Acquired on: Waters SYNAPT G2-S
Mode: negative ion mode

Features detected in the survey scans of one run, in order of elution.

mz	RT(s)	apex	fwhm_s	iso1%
173.870	816	7.3e2	16	-
351.158	816	3.9e2	20	-
394.883	816	3.5e2	36	-
372.897	816	2.4e2	56	-
246.072	820	2.1e3	23	22
326.899	820	4.9e2	25	-
443.822	820	4.8e2	20	-
279.855	820	4.3e2	31	-
339.823	820	4.2e2	20	-
217.859	820	3.9e2	25	-
221.838	820	3.4e2	23	-
281.851	820	2.0e2	23	-
134.987	820	1.2e2	23	-
307.852	824	1.5e3	33	-
163.941	824	9.1e2	39	-
167.917	824	8.7e2	59	-
263.862	824	8.1e2	23	-
166.910	824	7.1e2	40	-
323.851	824	6.6e2	28	-
233.929	824	6.5e2	36	-
482.802	824	5.9e2	28	-
258.913	824	5.9e2	20	-
391.837	824	5.3e2	31	-
407.809	824	4.6e2	23	-
427.851	824	4.6e2	39	-
247.890	824	4.1e2	31	-
191.935	824	3.9e2	28	-
287.886	824	3.3e2	44	-
575.749	824	3.1e2	28	-
210.947	824	3.0e2	31	-
437.805	824	2.8e2	28	-
311.828	824	2.7e2	48	-
537.756	824	2.6e2	43	-
342.820	824	2.5e2	43	-
437.840	824	2.5e2	23	-
416.840	824	2.3e2	28	-
215.865	824	2.2e2	28	-
498.775	824	2.2e2	24	-
111.008	824	1.4e2	56	-
207.930	828	1.8e3	36	-
149.907	828	9.9e2	48	-
143.935	828	8.6e2	36	-
605.741	828	6.8e2	28	-
218.867	828	6.5e2	28	-
350.853	828	6.4e2	31	-
229.872	828	6.0e2	59	-
161.925	828	5.5e2	48	-
354.830	828	4.6e2	15	-
428.787	828	4.5e2	28	-
193.916	828	4.5e2	33	-
556.804	828	4.4e2	39	-
459.823	828	4.1e2	43	-
375.838	828	3.9e2	31	-
196.912	828	3.8e2	56	-
410.805	828	3.8e2	23	-
776.615	828	3.7e2	36	-
475.794	828	3.6e2	23	-
478.762	828	3.5e2	28	-
618.772	828	3.5e2	33	-
241.887	828	3.5e2	39	-
125.873	828	3.4e2	20	-
456.780	828	3.2e2	24	-
486.781	828	3.2e2	28	-
162.933	828	2.9e2	31	-
624.789	828	2.8e2	52	-
274.855	828	2.6e2	28	-
190.874	828	2.6e2	16	-
312.833	828	2.4e2	35	-
595.684	828	2.3e2	36	-
147.934	828	2.2e2	56	-
408.807	828	2.1e2	20	-
495.731	828	2.1e2	36	-
330.840	828	2.0e2	20	-
560.781	828	1.9e2	23	-
330.868	828	1.9e2	43	-
354.846	828	1.7e2	44	-
591.706	828	1.4e2	28	-
262.856	831	1.8e3	31	-
424.811	831	1.5e3	39	23
488.819	831	9.8e2	28	31
365.881	831	9.5e2	56	-
294.826	831	9.4e2	36	-
278.850	831	7.5e2	28	-
135.901	831	7.4e2	23	-
237.906	831	5.5e2	48	-
418.837	831	5.3e2	24	-
197.901	831	4.8e2	23	-
463.759	831	4.4e2	15	-
148.900	831	4.3e2	36	-
388.798	831	4.2e2	24	-
285.904	831	3.6e2	48	-
631.703	831	3.3e2	28	-
137.899	831	3.2e2	35	-
149.928	831	2.8e2	36	-
260.861	831	2.5e2	15	-
496.775	831	2.4e2	31	-
346.837	831	2.4e2	48	-
728.688	831	1.9e2	24	-
264.871	831	1.8e2	36	-
660.699	831	1.8e2	23	-
659.704	831	1.8e2	35	-
240.903	836	1.2e3	39	25
492.797	836	1.0e3	44	-
329.868	836	8.1e2	51	21
206.971	836	5.6e2	44	-
236.925	836	4.0e2	48	-
359.865	836	4.0e2	48	-
395.773	836	3.7e2	31	-
225.867	836	2.4e2	21	-
452.804	836	2.2e2	31	-
410.779	836	2.1e2	44	-
502.785	836	1.4e2	28	-
375.871	839	7.0e2	75	-
211.906	839	6.5e2	39	-
244.879	839	3.8e2	56	-
241.898	839	3.7e2	51	-
353.851	839	3.5e2	24	-
308.858	839	2.5e2	33	-
272.881	839	2.4e2	24	-
245.866	839	2.3e2	35	-
507.863	839	2.1e2	36	-
475.828	844	7.1e2	44	-
117.935	844	5.8e2	39	-
576.748	844	3.5e2	33	-
582.764	844	3.0e2	44	-
339.825	844	2.7e2	31	-
563.824	844	1.3e2	28	-
397.854	848	1.4e3	33	-
185.883	848	5.0e2	39	-
533.828	848	3.3e2	32	-
178.977	848	2.5e2	56	-
190.872	848	2.0e2	23	-
153.919	848	1.9e2	52	-
165.902	848	1.8e2	52	-
199.939	848	1.5e2	23	-
369.856	852	2.2e2	56	-
395.859	852	1.8e2	48	-
392.771	852	1.4e2	36	-
151.896	856	1.8e2	36	-
426.790	856	1.5e2	39	-
241.881	859	5.4e2	52	-
601.805	859	2.1e2	36	-
197.891	864	1.7e2	59	-
549.797	864	1.4e2	39	-
158.892	864	1.3e2	32	-
322.907	867	3.4e2	44	-
491.797	867	2.1e2	62	-
308.097	872	1.5e2	31	-
